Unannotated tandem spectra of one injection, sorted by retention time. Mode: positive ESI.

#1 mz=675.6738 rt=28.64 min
strong (>30%): 305.1471 306.2420 307.1852
medium (5-30%): 369.3267 370.2825
weak (<5%): 233.1412

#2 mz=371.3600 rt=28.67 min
strong (>30%): 135.0523 136.0422 147.0717 148.0934 149.1174 161.1050 162.1034 176.1368 189.0939 190.1964 204.1346 216.1465 217.2013 234.2151 243.2180 244.2044 245.2202 258.2134 259.2438 260.2580 274.2710 288.2641
medium (5-30%): 95.0541 150.1186 163.1089 175.1535 203.1717 205.1557 206.1823 215.1753 219.2053 220.1842 230.2934 248.2975 261.2621 289.3321

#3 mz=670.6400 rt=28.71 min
strong (>30%): 303.2014 370.3154
medium (5-30%): 369.3956 371.4379 652.6161 653.6261
weak (<5%): 247.2900 267.0239 273.2610 315.3751 614.1987

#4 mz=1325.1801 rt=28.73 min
strong (>30%): 1295.0652
medium (5-30%): 578.1150 673.6742 674.7640 956.7134 980.2680 1268.0454 1268.7292 1291.8882 1306.3505 1306.9667 1309.7966 1313.0040
weak (<5%): 453.3013 1068.9084 1278.8806 1296.0712 1307.9657

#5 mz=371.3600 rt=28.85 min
strong (>30%): 135.0719 136.0537 147.0298 147.9915 149.0731 150.0385 161.0891 162.0152 163.0494 175.1043 176.0617 177.0667 190.0945 203.1239 204.1780 205.2187 216.1326 217.1463 220.1357 234.2068 235.2281 243.2246 244.1812 245.1897 248.1773 258.1751 259.2105 260.1836 261.1920 274.2859 275.1976 288.2967 289.2461
medium (5-30%): 219.2162 230.2304 315.2950

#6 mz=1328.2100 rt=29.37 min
strong (>30%): 675.7441 1267.9387 1279.0940 1310.2727 1310.9760
medium (5-30%): 307.1593 735.3251 887.8586 898.7517 960.5767 985.8452 993.9764 1072.0253 1135.0122 1239.8888 1243.0535 1255.2206 1267.1074 1269.8987 1281.9662 1283.5979 1286.7211 1290.0798 1293.2052 1296.9543 1312.9434 1314.4823
weak (<5%): 720.8301 1098.8461 1145.2247 1148.8750 1178.8265 1198.2952 1250.8090 1256.1941 1263.0179

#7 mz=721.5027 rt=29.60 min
strong (>30%): 180.0892 351.2451 352.1893 353.2831 595.3708 597.4514 636.1874 661.3137 663.6000 703.5771 704.4932
medium (5-30%): 287.2167 341.3168 379.1752 441.2974 443.3685 469.1926 488.1853 491.2310 525.6127 533.4379 534.3865 561.3802 569.0799 575.5331 585.4575 606.1550 637.1487 639.0464 646.4152 658.8345 662.3104 662.9280 665.5491 685.3632 686.5543

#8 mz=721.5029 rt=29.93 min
strong (>30%): 351.1439 397.2682 597.4106 636.3803 637.0383 661.3717 677.4965 703.5209 704.5139
medium (5-30%): 185.1198 311.2177 340.1778 352.1552 353.2202 423.2314 425.0208 443.0667 445.4141 465.3045 493.2434 503.9155 526.4022 527.2922 575.3563 598.3737 605.8373 617.6387 624.4221 638.9393 645.3420 662.9232 663.6797 679.2329 685.5542 686.5519 705.4846

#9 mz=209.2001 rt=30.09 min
strong (>30%): 139.0255 149.0322 167.1124 182.2238 191.0319
medium (5-30%): 153.1844
weak (<5%): 192.1126

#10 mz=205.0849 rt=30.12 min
strong (>30%): 104.0702 105.0738 189.0863 205.0869
medium (5-30%): 131.0339 194.8208

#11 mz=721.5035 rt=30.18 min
strong (>30%): 597.5027 636.1559 661.7448 703.5450 704.5219
medium (5-30%): 351.3058 352.3005 353.3511 355.1461 362.2996 397.2446 431.6624 443.0593 468.3624 469.2151 487.1874 503.1725 521.6315 572.2247 578.1788 586.1608 588.8958 595.2233 622.4313 637.0558 640.0248 650.4798 662.4406 663.3444 664.6600 679.3385 681.1259 685.5351 694.5346 702.6977 705.3535

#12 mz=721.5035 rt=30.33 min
strong (>30%): 721.4931
medium (5-30%): 353.2623 397.2748 594.4880 597.5699 605.2067 636.1251 639.1671 661.4351 663.2611 687.4203 703.7312 705.6754
weak (<5%): 199.1295 215.0726 351.3112 352.2578 385.2145 465.1025 469.2045 509.0818 510.4548 527.5377 533.5131 602.8364 603.7988 605.8296 622.6352 636.9020 638.0389 649.3823 657.3592 662.4761 668.4525 685.5576 704.5925

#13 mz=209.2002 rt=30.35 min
strong (>30%): 139.0607 148.9858 166.8618 182.1814 191.1526
medium (5-30%): 100.0869 152.9828
weak (<5%): 83.1161 109.0332 110.0911 152.1267 168.2158 168.8280 192.1732

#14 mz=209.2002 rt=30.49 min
strong (>30%): 139.0910 149.0204 167.1051 182.2278 190.9047
medium (5-30%): 100.0342 152.1723 153.1366
weak (<5%): 83.1082 150.0601 192.2082

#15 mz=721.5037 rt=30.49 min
strong (>30%): 99.0357 158.8785 328.0599 523.4528 554.1839

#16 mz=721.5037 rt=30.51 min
strong (>30%): 221.0611 351.2643 352.3333 359.1428 397.3129 546.4932 557.3359 578.0113 580.8050 586.0995 595.4099 597.4268 605.6655 607.3258 627.1958 636.2307 638.9844 644.8496 661.9294 663.4206 685.7469 702.5981 703.4626 704.4770 713.6699
medium (5-30%): 288.2173 441.4023 465.3624 544.2449 563.0814 575.6783 593.5936 601.3356 615.4875 635.1013 636.9075

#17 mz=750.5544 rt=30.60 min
strong (>30%): 663.3094
medium (5-30%): 607.3073 607.9598 626.5585 634.3116 635.0020 663.9168 664.9291 689.3650 690.3453 692.4582 732.6416 733.3964
weak (<5%): 494.2469 497.1199 547.6893 591.7605 614.7320 618.2995 632.1742 633.0512 637.5627 665.7561 669.1392 705.5604 707.4497 723.2746

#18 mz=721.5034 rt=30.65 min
strong (>30%): 142.0733 155.0722 196.7819 331.3232 346.9183 348.9965 400.6819 489.9908 556.5717 703.5458

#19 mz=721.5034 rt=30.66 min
strong (>30%): 397.1390 595.4160 597.4714 636.3333 637.1340 661.5267 662.8659 691.4029 702.6173 703.6132 704.5208 713.1392
medium (5-30%): 184.0720 279.3106 351.2589 352.2385 413.3550 451.8430 468.4305 483.3650 537.1514 581.1976 587.2770 594.5710 598.8752 600.5341 602.7924 605.0597 605.9214 629.1399 638.5749 645.6074 663.6917 678.0733 685.5953 694.2750

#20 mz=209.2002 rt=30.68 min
strong (>30%): 138.9808 148.9281 167.0562 182.2306 191.0173
medium (5-30%): 100.1261 166.1872 167.9406
weak (<5%): 127.0254 136.0559 153.1350 206.2244

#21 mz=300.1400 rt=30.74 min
strong (>30%): 232.1652 238.1348 242.2899 245.0808 282.1935
medium (5-30%): 109.0158 124.1411 273.2309 283.1843

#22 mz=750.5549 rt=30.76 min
strong (>30%): 663.4224
medium (5-30%): 607.3287 626.6437 691.3633 692.5687 732.4896 733.4601
weak (<5%): 184.1465 205.0919 390.3365 518.2425 547.2487 610.5209 619.6358 634.6024 652.4723 664.8112 665.4647 669.3145 689.8010 693.6062 715.5078 735.2677

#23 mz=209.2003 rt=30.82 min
strong (>30%): 139.1020 148.9745 167.0537 182.1392 191.0132
medium (5-30%): 100.0039
weak (<5%): 83.0177 110.1142 153.1266 173.0731 189.7846 192.0274

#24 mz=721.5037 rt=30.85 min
strong (>30%): 721.4958
medium (5-30%): 301.0699 397.1901 500.2211 578.9749 580.4620 594.2390 595.1715 597.4882 603.9094 636.4683 661.3207 663.5840 664.3526 690.5525 702.4878 703.5437
weak (<5%): 353.2146 390.0220 394.1937 423.4011 442.2152 463.3923 465.3733 479.2827 519.5729 521.3445 562.8408 598.4006 617.9402 633.5507 637.2913 639.4125 677.7078 685.2665 686.9592

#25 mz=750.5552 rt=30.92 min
strong (>30%): 663.2679
medium (5-30%): 607.1773 610.8352 626.6188 664.4282 665.3237 668.7393 690.3542 692.4863 732.3904
weak (<5%): 390.1838 549.0539 609.7641 632.6973 666.0983 707.4228 733.3303

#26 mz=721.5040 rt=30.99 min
strong (>30%): 397.1937 597.4122 636.2091 636.9078 639.7921 660.9002 663.4833 702.5248 703.5375
medium (5-30%): 187.0172 271.9333 351.2560 352.2011 353.2245 369.2971 388.3348 440.9140 463.7359 467.0748 468.0519 478.6918 534.3542 571.5237 584.7787 602.3629 604.9609 605.9289 614.5994 624.2116 634.6872 638.9850 665.4286 675.3209 679.1187 683.2626 704.4655

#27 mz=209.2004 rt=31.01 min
strong (>30%): 148.9338 166.9316 182.1906 190.9917
medium (5-30%): 100.0683 139.0122 149.9606 189.8416
weak (<5%): 122.1243 152.1819 167.8402

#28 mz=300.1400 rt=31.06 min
strong (>30%): 242.2567 282.2159
medium (5-30%): 84.0161 169.1870 185.2119 215.2065 216.8465 240.2136 241.1852 265.2039 267.7088 271.3133 283.0644

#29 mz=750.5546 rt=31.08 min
strong (>30%): 663.4897 692.3875
medium (5-30%): 390.2016 626.6539 662.8580 664.5521 665.5751 690.4716 691.4518 714.8011 715.4886 733.5779
weak (<5%): 338.9000 364.1682 469.0984 484.5194 495.3452 534.1747 591.5891 607.3670 610.8705 634.0869 646.6735 653.3663 693.3436 703.5929 706.6137 732.4548

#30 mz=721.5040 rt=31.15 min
strong (>30%): 597.5339 636.1328 663.2932 703.6477
medium (5-30%): 209.1847 397.3102 414.4617 434.1888 441.2701 442.4233 461.1046 475.1292 506.6525 510.4410 533.4184 557.0001 578.5279 581.1190 582.0938 603.0311 603.8946 605.1895 615.9467 617.9139 623.5458 636.9182 640.2742 661.3915 663.9404 679.6218 685.8397 690.2980 694.4412 702.4901 704.5854 713.2506

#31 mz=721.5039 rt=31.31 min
strong (>30%): 397.3545 594.5483 597.5341 603.3351 604.1120 605.2883 606.1036 636.2560 637.1740 639.6394 661.2900 663.1688 664.1365 675.0087 702.7048 703.5870 704.5475
medium (5-30%): 323.3450 352.2158 441.3209 442.3340 455.2175 494.8351 527.8906 560.2192 562.5259 573.3659 578.2058 579.4178 580.2530 581.8741 620.5814 634.3501 638.5959 650.6533 676.6948

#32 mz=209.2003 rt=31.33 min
strong (>30%): 148.9378 166.9741 191.0299
medium (5-30%): 139.0111 153.0177 166.1243 182.0809
weak (<5%): 83.1031

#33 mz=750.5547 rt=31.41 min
strong (>30%): 663.3555
medium (5-30%): 607.3605 626.5552 665.1995 690.3984 692.5020 715.5358 732.6372
weak (<5%): 390.2431 522.5835 533.0930 603.5555 632.0706 646.7521 652.5013 657.6071 664.4815 666.1331 667.2376 669.0355 691.1986 693.4562 706.4777

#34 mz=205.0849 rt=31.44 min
strong (>30%): 104.0704 105.0739 205.0875
medium (5-30%): 95.0835 152.1920 163.9668

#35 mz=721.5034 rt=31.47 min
strong (>30%): 397.2682 595.2838 597.4532 598.6417 605.9080 623.6508 636.1246 639.1906 661.1494 663.3828 676.4420
medium (5-30%): 184.1599 237.2001 352.2134 412.4536 429.3167 441.2479 443.2829 465.4633 467.2504 479.3670 483.3018 503.2721 578.0085 579.0338 605.1411 607.9014 615.9611 634.2508 637.0073 646.4589 649.4689 661.9043 702.6048 703.5571 704.6197

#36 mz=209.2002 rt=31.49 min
strong (>30%): 139.1363 149.0063 167.1011 182.1514 190.9865
medium (5-30%): 153.1829 166.1492
weak (<5%): 105.0926 168.1545 191.9580

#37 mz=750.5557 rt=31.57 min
strong (>30%): 663.3912
medium (5-30%): 607.3401 626.6076 635.1061 665.3212 689.7227 692.4471 715.5696 732.4432 733.4211
weak (<5%): 315.1990 349.3610 468.9253 551.4110 552.2773 565.0020 611.1655 619.3031 632.8720 639.1230 660.8574 668.1921 683.1605 686.1113 691.6007 693.2297 705.5218 711.9211 748.2358

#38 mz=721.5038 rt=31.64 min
strong (>30%): 397.2398 492.5394 510.2787 594.2504 595.2612 596.6592 597.5848 603.3409 604.1740 605.1499 605.9233 636.6749 639.3200 660.6655 661.5098 663.1902 678.5554 702.8971 704.5786
medium (5-30%): 239.1499 342.9075 441.2589 443.3314 461.3001 528.1546 533.6399 542.2311 580.1773 581.8674 617.6756 662.3466 664.0864 676.9611 685.5900 694.4996 705.3209

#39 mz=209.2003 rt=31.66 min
strong (>30%): 139.0976 148.9983 167.0639 182.1560 190.9499
medium (5-30%): 152.0510 153.1248 192.1818
weak (<5%): 55.0330 109.9032 131.0895 149.9330 167.9338

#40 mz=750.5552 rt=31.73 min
strong (>30%): 663.4034
medium (5-30%): 607.3708 609.7899 634.0770 665.6310 668.3541 690.4499 692.4763 732.5803 733.4382
weak (<5%): 244.9373 292.3600 412.2847 469.3084 492.2938 519.2491 529.4493 553.1194 557.0193 585.4327 611.5978 626.6296 646.7239 652.5015 664.8253 674.2981 691.3983 707.5615 714.7996 715.6171

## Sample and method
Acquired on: LTQ Velos ETD
Method: LC-MS/MS lipidomics positive mode
Run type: pooled QC
Study: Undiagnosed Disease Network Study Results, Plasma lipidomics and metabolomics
